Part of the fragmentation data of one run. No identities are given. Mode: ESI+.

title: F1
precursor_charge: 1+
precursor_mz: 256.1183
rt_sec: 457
ions:
  149.0600: 100
  117.0548: 59
  105.0337: 58
  239.0917: 4
  195.0945: 2
  221.1537: 1
  179.1068: 1
  196.0984: 1

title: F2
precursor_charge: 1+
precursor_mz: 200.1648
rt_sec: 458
ions:
  95.0854: 100
  81.0700: 96
  147.1167: 53
  85.0648: 44
  165.1273: 38
  183.1378: 19
  123.1166: 16
  119.0854: 15
  105.0698: 15
  121.1010: 13
  91.0542: 10
  99.0803: 9
  79.0544: 9
  137.1324: 9
  97.0647: 8
  200.1643: 7
  107.0854: 6
  83.0855: 6
  93.0699: 5
  123.0803: 3
  135.1167: 3
  97.1010: 3
  83.0492: 2
  127.0752: 2
  109.0647: 2
  153.1272: 2
  182.1538: 2
  109.1010: 2
  101.0596: 1
  111.0803: 1

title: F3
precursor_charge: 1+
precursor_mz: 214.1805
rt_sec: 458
ions:
  214.1803: 100
  81.0701: 38
  147.1169: 32
  182.1541: 24
  119.0856: 16
  197.1537: 15
  105.0700: 15
  165.1275: 14
  95.0856: 14
  91.0543: 11
  121.1012: 11
  123.1169: 10
  164.1435: 7
  79.0545: 7
  93.0699: 5
  107.0856: 5
  97.0649: 5
  99.0805: 4
  162.1278: 3
  100.0757: 3
  83.0857: 3
  135.1169: 3
  83.0493: 3
  137.1325: 3
  84.0809: 2
  123.0805: 2
  85.0649: 2
  114.0914: 2
  109.0649: 2
  86.0601: 2
  111.0805: 2
  109.1012: 2
  152.1435: 1
  126.0914: 1
  98.0965: 1
  120.0809: 1

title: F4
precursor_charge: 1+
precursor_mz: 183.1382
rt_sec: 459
ions:
  81.0701: 100
  95.0856: 86
  147.1169: 35
  85.0649: 32
  165.1276: 30
  183.1382: 21
  105.0700: 20
  119.0856: 19
  121.1013: 14
  91.0543: 13
  123.1169: 13
  79.0545: 13
  97.0649: 13
  93.0700: 9
  99.0805: 7
  107.0856: 7
  83.0857: 5
  123.0805: 4
  83.0494: 3
  109.0650: 3
  113.9638: 3
  109.1012: 2
  135.1169: 2
  137.1326: 2
  153.1275: 2
  111.0805: 1
  97.1011: 1
  137.0964: 1
  127.0754: 1

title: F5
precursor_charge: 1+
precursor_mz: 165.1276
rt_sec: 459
ions:
  165.1277: 100
  147.1170: 65
  81.0701: 36
  121.1013: 31
  105.0700: 29
  119.0857: 28
  97.0649: 18
  91.0543: 17
  93.0700: 14
  95.0856: 12
  79.0545: 11
  107.0856: 11
  109.0649: 7
  123.0806: 6
  123.1170: 4
  83.0493: 4
  85.0649: 3
  109.1013: 3
  137.0962: 3
  95.0493: 3
  99.0806: 2
  147.0813: 2
  137.1329: 2
  111.0806: 1

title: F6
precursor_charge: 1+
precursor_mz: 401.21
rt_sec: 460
ions:
  401.2148: 100
  297.1728: 18
  265.1466: 17
  296.1690: 12
  264.1431: 11
  340.1872: 10
  372.2133: 10
  298.1758: 10
  266.1498: 9
  294.1444: 9
  293.1414: 8
  369.1852: 6
  373.2166: 6
  325.1675: 5
  341.1907: 4
  326.1710: 4
  236.1482: 3
  295.1466: 2
  237.1502: 2
  327.1744: 2
  308.1611: 2
  221.1304: 2
  235.1463: 1
  222.1334: 1
  208.1536: 1
  250.1279: 1
  251.1325: 1
  267.1535: 1
  157.1015: 1
  107.0853: 1
  119.0860: 1
  208.1214: 1
  109.1012: 1
  383.1929: 1
  263.1398: 1
  95.0857: 1

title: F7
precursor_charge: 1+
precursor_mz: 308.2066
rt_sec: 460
ions:
  117.0548: 100
  139.1119: 18
  291.1809: 15
  135.0653: 12
  183.1383: 9
  121.1013: 7
  103.0391: 7
  81.0702: 5
  171.1380: 4
  93.0701: 3
  97.0650: 2
  95.0856: 2
  133.0495: 2
  79.0545: 2
  111.0445: 1
  111.1171: 1
  123.1170: 1
  101.0598: 1
  129.0546: 1
  97.1012: 1

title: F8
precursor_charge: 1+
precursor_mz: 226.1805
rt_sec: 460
ions:
  81.0701: 100
  95.0856: 82
  173.1327: 58
  107.0856: 41
  163.1483: 36
  121.1013: 31
  93.0700: 30
  209.1539: 29
  131.0857: 27
  226.1801: 19
  79.0545: 18
  149.1327: 16
  83.0857: 16
  191.1432: 16
  147.1170: 13
  135.1169: 13
  109.1014: 10
  91.0543: 9
  97.0649: 8
  105.0700: 7
  145.1014: 6
  109.0649: 6
  111.0805: 5
  117.0700: 5
  97.1013: 4
  84.9598: 4
  119.0857: 4
  208.1700: 4
  85.0649: 4
  162.0077: 4
  83.0493: 4
  133.1015: 3
  99.0805: 3
  125.0963: 3
  127.0753: 3
  135.0806: 3

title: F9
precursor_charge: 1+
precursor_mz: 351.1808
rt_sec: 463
ions:
  351.1801: 100
  333.1757: 45
  333.2075: 45
  154.1226: 44
  319.1555: 42
  273.1501: 41
  145.1019: 34
  301.1440: 33
  107.0857: 32
  255.1384: 32
  121.1009: 31
  95.0858: 31
  287.1653: 31
  315.1605: 31
  157.1016: 30
  227.1432: 30
  213.1273: 29
  151.0758: 29
  123.0807: 28
  159.1173: 28
  109.0651: 27
  217.1228: 27
  305.1765: 27
  133.1019: 27
  173.0970: 27
  185.1335: 27
  231.1391: 27
  245.1186: 27
  171.1176: 27
  291.1603: 26
  173.1335: 26
  283.1702: 26
  259.1701: 26
  161.0973: 25
  119.0861: 25
  171.1505: 25

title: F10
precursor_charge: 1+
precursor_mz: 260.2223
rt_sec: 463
ions:
  88.0758: 100
  199.1694: 63
  260.2218: 41
  106.0864: 18
  193.1226: 2
  95.0856: 2
  85.1012: 1
  81.0702: 1

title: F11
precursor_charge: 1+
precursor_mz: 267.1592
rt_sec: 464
ions:
  235.1333: 100
  207.1381: 94
  267.1591: 70
  217.1227: 56
  193.1226: 42
  249.1489: 32
  189.1277: 29
  97.0650: 28
  235.1711: 27
  123.0804: 23
  93.0701: 17
  109.0650: 17
  161.0964: 17
  175.1117: 16
  151.1120: 15
  139.0756: 15
  133.1014: 14
  237.1306: 14
  95.0857: 13
  147.0806: 13
  151.0760: 13
  119.0858: 12
  207.1030: 12
  107.0857: 12
  161.1330: 12
  111.0808: 11
  175.0754: 11
  231.1377: 11
  189.0912: 10
  121.1013: 10
  105.0699: 10
  147.1172: 10
  171.1168: 10
  173.1454: 10
  135.0810: 10
  137.0964: 9

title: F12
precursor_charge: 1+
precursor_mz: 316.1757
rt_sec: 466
ions:
  117.0547: 100
  121.0649: 27
  165.0913: 15
  87.0442: 9
  299.1489: 6
  93.0700: 6
  135.0805: 4
  221.1174: 3
  267.1601: 2
  133.0650: 2
  153.0915: 2
  173.1178: 2
  161.0944: 2
  161.0836: 2
  179.1068: 2
  91.0544: 1
  149.0965: 1
  202.1807: 1
  159.0809: 1
  147.0805: 1
  155.1069: 1
  109.0648: 1
  209.1179: 1

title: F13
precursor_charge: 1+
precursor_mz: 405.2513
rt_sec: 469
ions:
  214.1204: 100
  214.2173: 6
  387.1790: 6
  327.1593: 6
  219.1498: 5
  387.2175: 5
  309.1487: 5
  107.0857: 5
  81.0700: 5
  345.1707: 5
  355.1535: 4
  341.1745: 4
  239.1440: 4
  281.1544: 4
  157.1016: 4
  137.0602: 4
  225.1278: 2
  119.0857: 2
  93.0704: 2
  121.1009: 2
  187.1121: 2
  295.1698: 2
  313.1446: 2
  145.1011: 2
  105.0700: 2
  199.1120: 2
  123.0805: 2
  159.0806: 2
  183.1173: 2
  197.1328: 2
  131.0856: 2
  309.1840: 2
  211.1111: 2
  109.1015: 2
  147.0807: 2
  221.1340: 2

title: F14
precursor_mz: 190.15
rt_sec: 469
ions:
  190.1526: 100
  143.1439: 17
  172.1421: 17
  154.1315: 5
  113.1057: 5
  114.1091: 4
  128.1248: 4
  144.1472: 3
  101.1058: 3
  100.1023: 2
  145.0956: 2
  129.1281: 2
  99.0901: 2
  146.0988: 1
  98.0867: 1
  149.0235: 1
  161.1543: 1
  86.0868: 1
  126.1092: 1
  129.1006: 1
  131.0799: 1
  130.1040: 1
  145.1593: 1
  102.1090: 1
  130.0768: 1
  115.1214: 1

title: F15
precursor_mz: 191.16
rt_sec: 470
ions:
  191.1561: 100
  144.1472: 18
  173.1456: 17
  114.1092: 6
  155.1350: 5
  129.1282: 5
  101.1058: 3
  146.0990: 3
  115.1125: 2
  99.0901: 2
  102.1092: 2
  145.1506: 2
  130.1042: 1
  100.0935: 1
  162.1579: 1
  130.1315: 1
  86.0868: 1
  147.1024: 1
  127.1125: 1
  131.0786: 1
  87.0901: 1
  146.1629: 1
  128.0885: 1
  116.1249: 1
  132.0833: 1
  84.0710: 1

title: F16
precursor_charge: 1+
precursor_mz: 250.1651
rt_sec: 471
ions:
  111.0806: 100
  83.0858: 66
  201.1123: 21
  143.1069: 8
  219.1232: 8
  233.1384: 5
  129.0912: 3
  91.0391: 3
  93.0700: 2

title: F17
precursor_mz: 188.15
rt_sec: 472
ions:
  188.1460: 100
  170.1356: 20
  141.1371: 13
  142.1406: 8
  152.1248: 6
  112.1024: 5
  127.1213: 4
  113.1057: 3
  126.1177: 2
  100.1024: 2
  99.0991: 2
  97.0836: 2
  111.0993: 2
  130.0768: 2
  129.0736: 2
  128.0709: 2
  98.0868: 1
  144.0926: 1
  128.0973: 1
  128.1249: 1
  143.0889: 1
  86.0596: 1
  85.0833: 1
  145.0954: 1
  126.0554: 1
  146.0815: 1
  159.1481: 1
  98.0957: 1

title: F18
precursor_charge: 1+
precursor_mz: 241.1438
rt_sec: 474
ions:
  209.1175: 100
  191.1068: 38
  167.1069: 23
  177.0912: 12
  131.0857: 10
  123.0805: 9
  159.0806: 9
  163.1122: 8
  241.1433: 7
  149.0962: 7
  107.0856: 7
  121.1013: 6
  135.0806: 4
  133.1014: 4
  151.0755: 4
  223.1328: 3
  93.0700: 3
  181.1225: 2
  109.1013: 2
  105.0700: 2
  91.0543: 2
  95.0857: 2
  125.0962: 2
  129.0912: 2
  135.1164: 2
  165.1279: 2
  145.1016: 2
  137.0964: 2
  139.1118: 2
  81.0702: 2
  109.0651: 2
  167.0702: 2
  153.0912: 2
  121.0650: 2
  181.0862: 1
  195.1385: 1

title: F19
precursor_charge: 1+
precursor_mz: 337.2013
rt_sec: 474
ions:
  337.2011: 100
  235.1332: 79
  151.0755: 24
  97.0286: 22
  207.1383: 18
  189.1276: 15
  109.0647: 14
  259.1324: 14
  171.1167: 12
  319.1872: 11
  305.1741: 11
  287.1279: 11
  161.0963: 11
  319.1541: 11
  133.1011: 11
  123.0806: 10
  107.0857: 10
  231.1377: 10
  245.1169: 10
  305.1375: 10
  175.1121: 10
  217.1219: 10
  145.1009: 10
  95.0857: 9
  119.0857: 9
  147.0809: 9
  301.1801: 9
  157.1016: 8
  231.1021: 8
  203.1073: 8
  241.1227: 8
  109.1014: 8
  213.1277: 8
  159.1172: 8
  287.1642: 8
  121.1013: 8

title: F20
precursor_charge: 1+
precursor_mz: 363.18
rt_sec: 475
ions:
  363.1790: 100
  345.1699: 38
  285.1489: 24
  299.1677: 22
  145.1013: 20
  119.0857: 20
  313.1435: 19
  197.1333: 18
  317.1756: 18
  171.1176: 18
  271.1697: 18
  81.0700: 17
  107.0856: 17
  93.0700: 16
  331.1560: 16
  159.1172: 16
  135.0808: 15
  157.1018: 15
  257.1536: 15
  225.1279: 14
  243.1383: 14
  327.1592: 13
  109.0649: 13
  95.0857: 13
  281.1543: 13
  133.1012: 13
  271.1330: 12
  123.0805: 12
  211.1489: 12
  239.1441: 12
  345.2065: 12
  109.1012: 12
  83.0494: 12
  105.0701: 12
  303.1597: 11
  169.1011: 11

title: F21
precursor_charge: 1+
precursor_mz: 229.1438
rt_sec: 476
ions:
  215.1283: 100
  133.1014: 84
  151.1120: 49
  179.1069: 27
  161.0963: 23
  109.1013: 19
  91.0543: 15
  211.1329: 13
  197.1174: 11
  107.0859: 8
  143.0860: 7
  123.1170: 7
  137.0961: 7
  93.0700: 6
  105.0701: 6
  169.1223: 6
  81.0701: 6
  229.1434: 5
  95.0856: 5
  119.0855: 4
  95.0492: 4
  109.0648: 4
  169.0861: 3
  188.1460: 3
  85.0649: 3
  183.1173: 3
  97.0649: 2
  113.0598: 2
  123.0806: 2
  193.1224: 2
  187.1124: 2
  117.0702: 2
  83.0494: 2
  201.1272: 2
  169.1005: 1
  155.0861: 1

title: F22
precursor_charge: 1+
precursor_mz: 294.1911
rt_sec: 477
ions:
  117.0547: 100
  111.0806: 18
  143.1069: 17
  83.0857: 16
  135.0653: 5
  103.0391: 3
  155.1070: 2
  139.1120: 2
  129.0911: 1
  277.2151: 1
  277.1681: 1
  93.0699: 1
  121.1012: 1

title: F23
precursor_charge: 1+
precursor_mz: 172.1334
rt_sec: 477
ions:
  109.1013: 100
  155.1068: 16
  119.0856: 8
  95.0856: 6
  137.0962: 6
  81.0701: 5
  83.0857: 5
  111.0804: 4
  91.0543: 3
  172.1333: 3
  93.0700: 2
  85.0650: 2

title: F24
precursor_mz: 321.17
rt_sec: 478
ions:
  89.0599: 100
  321.1696: 74
  151.0968: 74
  97.1014: 60
  83.0858: 34
  303.1594: 32
  133.0863: 29
  149.0235: 19
  243.1381: 16
  111.1169: 15
  257.1541: 15
  289.1436: 15
  275.1640: 14
  229.1225: 14
  285.1485: 14
  261.1492: 13
  95.0859: 13
  303.1954: 13
  133.1013: 13
  215.1079: 13
  145.1010: 13
  161.0966: 12
  173.1336: 12
  107.0855: 11
  157.1016: 11
  171.1166: 11
  271.1339: 11
  177.0911: 11
  201.1277: 11
  219.1019: 11
  121.1013: 11
  109.0649: 10
  175.1122: 10
  289.1061: 10
  201.0909: 10
  173.0965: 10

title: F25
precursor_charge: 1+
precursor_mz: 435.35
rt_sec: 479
ions:
  369.3234: 100
  351.3131: 83
  119.0858: 82
  417.1893: 80
  403.1752: 78
  139.1124: 76
  107.0857: 72
  257.2586: 69
  163.1066: 67
  95.0859: 66
  100.1021: 66
  285.1492: 66
  86.0869: 65
  148.0874: 64
  145.1016: 60
  141.1283: 59
  89.0599: 56
  128.1247: 56
  319.2871: 37
  85.0833: 35
  109.1016: 34
  255.1394: 34
  147.0818: 33
  171.1175: 33
  175.1123: 33
  113.1062: 33
  109.0653: 33
  137.0962: 32
  357.1691: 32
  133.1015: 32
  301.2755: 32
  99.0904: 32
  339.1609: 32
  123.0805: 32
  177.0917: 31
  131.0858: 31

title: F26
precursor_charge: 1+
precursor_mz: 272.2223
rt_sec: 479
ions:
  172.1334: 100
  173.1175: 50
  155.1068: 32
  109.1014: 29
  156.1384: 12
  119.0860: 6
  139.1117: 5
  95.0854: 5
  137.0967: 5
  174.1494: 4
  149.1332: 4
  93.0701: 4
  81.0703: 4
  255.1598: 4
  121.1016: 4
  125.0967: 3
  223.1338: 3
  195.1386: 3
  177.1278: 3
  237.1490: 3
  212.1654: 3
  205.1226: 3
  111.0806: 3
  209.1545: 3
  83.0860: 2
  107.0857: 2
  97.0653: 1
  149.0971: 1
  133.1017: 1
  91.0545: 1
  97.1017: 1
  135.1171: 1
  159.1174: 1
  237.1131: 1

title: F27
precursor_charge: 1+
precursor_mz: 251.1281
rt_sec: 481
ions:
  149.0600: 100
  205.1227: 99
  233.1176: 82
  121.0286: 13
  177.0911: 6
  251.1260: 6
  233.1511: 6
  191.1072: 5
  219.1019: 4
  145.1015: 3
  173.0964: 3
  137.0966: 3
  123.0802: 3
  107.0858: 3
  119.0858: 2
  187.1489: 2
  191.1432: 2
  133.1013: 2
  163.1119: 2
  95.0856: 2
  93.0700: 2
  159.1170: 2
  215.1441: 2
  149.0954: 2
  147.1173: 2
  105.0700: 2
  121.1014: 2
  109.0649: 2
  163.0757: 2
  131.0859: 2
  175.1120: 2
  135.0807: 2
  81.0700: 2
  177.1276: 2
  173.1329: 2
  187.1120: 2

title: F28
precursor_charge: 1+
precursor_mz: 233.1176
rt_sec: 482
ions:
  149.0599: 100
  205.1226: 67
  233.1172: 36
  121.0285: 19
  173.0964: 16
  145.1014: 9
  192.1384: 9
  173.1329: 8
  159.1170: 8
  95.0492: 7
  111.0805: 6
  119.0493: 6
  215.1076: 6
  159.0809: 5
  215.1414: 5
  83.0857: 5
  131.0859: 5
  187.1118: 5
  105.0699: 4
  133.1014: 4
  88.0384: 4
  177.0908: 3
  191.1069: 3
  89.0417: 3
  107.0856: 3
  121.1012: 3
  119.0855: 3
  187.1483: 3
  201.0917: 3
  109.0650: 3
  91.0542: 3
  175.1119: 3
  93.0699: 3
  95.0856: 2
  191.0699: 1
  135.0806: 1

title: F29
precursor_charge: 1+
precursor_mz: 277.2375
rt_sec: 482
ions:
  107.0704: 100
  89.0599: 78
  97.1013: 50
  83.0858: 28
  277.2374: 13
  111.1170: 10
  171.1746: 2
  95.0856: 2
  217.1228: 2
  157.1016: 2
  231.1386: 1
  81.0701: 1
  171.1168: 1
  245.1170: 1
  259.1333: 1
  161.0962: 1

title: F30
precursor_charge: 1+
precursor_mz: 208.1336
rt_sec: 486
ions:
  84.9599: 100
  208.1336: 83
  143.9970: 31
  125.9864: 24
  102.9704: 14
  120.9809: 5
  167.0129: 2
  165.0785: 2
  132.1198: 2
  149.0601: 2
  162.0080: 2
  139.0756: 1

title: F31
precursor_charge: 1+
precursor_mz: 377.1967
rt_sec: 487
ions:
  377.1957: 100
  81.0702: 71
  359.1857: 22
  299.1646: 21
  107.0857: 20
  327.1589: 19
  345.1717: 18
  175.1122: 18
  211.1129: 18
  341.1757: 17
  133.1013: 16
  271.1697: 16
  119.0860: 16
  109.1013: 15
  257.1537: 14
  123.0806: 14
  285.1477: 14
  313.1813: 14
  171.1171: 13
  143.0859: 13
  149.0965: 13
  229.1233: 13
  157.1015: 13
  169.1019: 13
  95.0494: 13
  331.1920: 12
  147.0810: 12
  183.1172: 12
  135.0810: 12
  239.1431: 12
  317.1765: 12
  145.1015: 12
  281.1537: 12
  79.0543: 12
  187.1120: 12
  271.1339: 12

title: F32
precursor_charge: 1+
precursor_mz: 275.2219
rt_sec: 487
ions:
  95.0857: 100
  151.1484: 47
  81.0702: 37
  107.0704: 37
  193.1226: 34
  89.0599: 33
  109.1013: 32
  147.1170: 31
  83.0857: 29
  169.1589: 26
  175.1120: 22
  225.1487: 17
  157.1014: 10
  97.1013: 7
  119.0859: 7
  165.1277: 6
  133.1014: 6
  87.0806: 5
  107.0858: 5
  211.1315: 5
  257.1165: 5
  215.1441: 5
  215.1063: 5
  93.0700: 5
  229.1218: 5
  187.1119: 5
  131.0858: 5
  257.1547: 4
  85.0650: 4
  97.0650: 4
  91.0544: 4
  105.0701: 4
  257.2126: 4
  171.1173: 4
  145.1014: 4
  111.0442: 4

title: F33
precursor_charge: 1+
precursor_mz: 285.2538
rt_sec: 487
ions:
  198.1492: 100
  170.1542: 54
  285.2550: 19
  88.1122: 11
  197.1650: 5
  85.0650: 4
  267.2427: 3
  152.1433: 2
  180.1386: 2
  95.0855: 2
  175.1122: 1
  110.0602: 1
  81.0702: 1
  93.0701: 1
  105.0702: 1
  99.0441: 1
  111.0441: 1
  193.0863: 1
  133.1016: 1
  235.1330: 1
  109.1014: 1

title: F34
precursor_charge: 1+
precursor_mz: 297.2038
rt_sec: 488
ions:
  297.2049: 100
  232.9285: 29
  205.1221: 26
  177.0916: 24
  265.1448: 24
  159.1173: 22
  107.0857: 22
  95.0857: 21
  81.0702: 21
  135.0806: 20
  119.0857: 20
  247.1319: 20
  109.1014: 19
  145.1011: 19
  191.1078: 18
  93.0703: 18
  133.1019: 17
  219.1394: 17
  149.0969: 16
  173.0973: 15
  159.0816: 15
  125.0965: 14
  105.0704: 14
  137.0968: 14
  121.1017: 14
  279.1608: 14
  123.0812: 13
  233.1184: 13
  237.1501: 13
  99.0445: 13
  205.0871: 13
  131.0859: 13
  187.1128: 13
  233.1554: 13
  280.1653: 12
  135.1175: 12

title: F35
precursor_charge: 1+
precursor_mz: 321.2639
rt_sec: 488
ions:
  89.0599: 100
  151.0968: 73
  97.1014: 33
  133.0862: 24
  83.0858: 19
  321.2640: 7
  107.0705: 6
  111.1171: 6
  95.0857: 2
  303.1594: 2
  171.1745: 1
  243.1378: 1
  81.0702: 1
  87.0442: 1
  261.1493: 1

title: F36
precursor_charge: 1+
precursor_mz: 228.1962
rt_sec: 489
ions:
  95.0857: 100
  175.1484: 77
  109.1014: 69
  81.0701: 42
  83.0858: 37
  193.1589: 33
  97.1014: 32
  133.1013: 21
  119.0858: 19
  228.1965: 14
  93.0700: 14
  151.1482: 12
  147.1170: 12
  137.0963: 11
  211.1691: 11
  111.0805: 11
  97.0650: 10
  149.1325: 10
  123.1170: 9
  107.0856: 8
  135.1170: 8
  121.1013: 7
  123.0807: 7
  91.0543: 7
  105.0701: 7
  79.0544: 7
  85.0650: 6
  151.1121: 6
  187.0887: 6
  100.1123: 4
  111.1171: 4
  129.0911: 4
  125.0965: 3
  165.1642: 3
  101.1156: 3
  99.0806: 3

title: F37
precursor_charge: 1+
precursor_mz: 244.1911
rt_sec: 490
ions:
  244.1913: 100
  86.0603: 86
  118.0865: 59
  212.1649: 20
  209.1539: 17
  184.1700: 14
  171.1382: 14
  100.0760: 9
  227.1652: 7
  226.1808: 6
  149.1328: 6
  173.1331: 5
  127.1120: 4
  167.1431: 4
  109.1013: 4
  191.1427: 4
  95.0857: 4
  133.1016: 4
  163.1486: 3
  107.0859: 3
  81.0702: 3
  83.0858: 3
  185.1537: 3
  85.0652: 2
  121.1013: 2
  93.0702: 2
  102.1280: 1
  97.0648: 1
  111.0806: 1
  125.0967: 1
  109.0285: 1
  227.1302: 1
  123.0810: 1
  135.1168: 1

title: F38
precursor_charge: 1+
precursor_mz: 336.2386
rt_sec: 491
ions:
  117.0548: 100
  111.1170: 92
  129.1276: 91
  95.0858: 45
  135.0653: 45
  215.1648: 41
  89.0599: 35
  151.0967: 33
  103.0391: 26
  81.0702: 24
  151.1485: 21
  149.1329: 20
  83.0856: 20
  169.1591: 18
  319.1551: 14
  93.0701: 13
  109.1013: 12
  133.0860: 12
  301.1435: 12
  107.0858: 11
  301.1792: 11
  163.1124: 11
  319.1894: 10
  319.2142: 10
  304.1575: 8
  319.2500: 8
  273.1494: 8
  167.1431: 7
  318.1770: 7
  318.2129: 7
  85.0649: 7
  105.0700: 6
  120.0813: 4
  157.0867: 4
  97.1018: 4
  111.0807: 4

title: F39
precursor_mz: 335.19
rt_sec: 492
ions:
  317.1752: 100
  111.0443: 88
  317.2124: 75
  171.1172: 65
  145.1014: 63
  243.1380: 57
  275.1652: 54
  173.0964: 54
  95.0855: 54
  303.1590: 54
  133.1012: 51
  135.0806: 50
  119.0859: 50
  257.1547: 50
  271.1699: 49
  109.1012: 49
  187.1114: 49
  159.1173: 48
  107.0856: 47
  285.1492: 47
  289.1800: 47
  215.1441: 46
  173.1326: 44
  83.0494: 44
  215.1082: 44
  317.1384: 43
  121.1014: 42
  157.1019: 41
  123.0807: 41
  299.1645: 39
  257.1175: 39
  175.1120: 39
  229.1237: 39
  299.2014: 39
  109.0651: 38
  81.0702: 38

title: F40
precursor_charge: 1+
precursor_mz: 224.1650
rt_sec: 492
ions:
  224.1650: 100
  206.1544: 63
  164.1069: 19
  138.0916: 15
  110.0602: 5
  178.1227: 4
  141.9588: 4
  163.0996: 3
  152.1074: 3
  150.0916: 2
  159.9693: 2
  113.9637: 2
  155.9751: 2
  110.0964: 2
  200.9728: 2
  124.0757: 2
  107.0856: 1
  180.1381: 1
  93.0699: 1
  136.0758: 1
  177.9571: 1
  178.1590: 1
  148.0761: 1

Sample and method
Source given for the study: environmental samples
MS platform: Q Exactive
Extract: solid-phase extraction (PPL)
Material: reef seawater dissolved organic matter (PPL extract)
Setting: coral reef, Moorea
Project: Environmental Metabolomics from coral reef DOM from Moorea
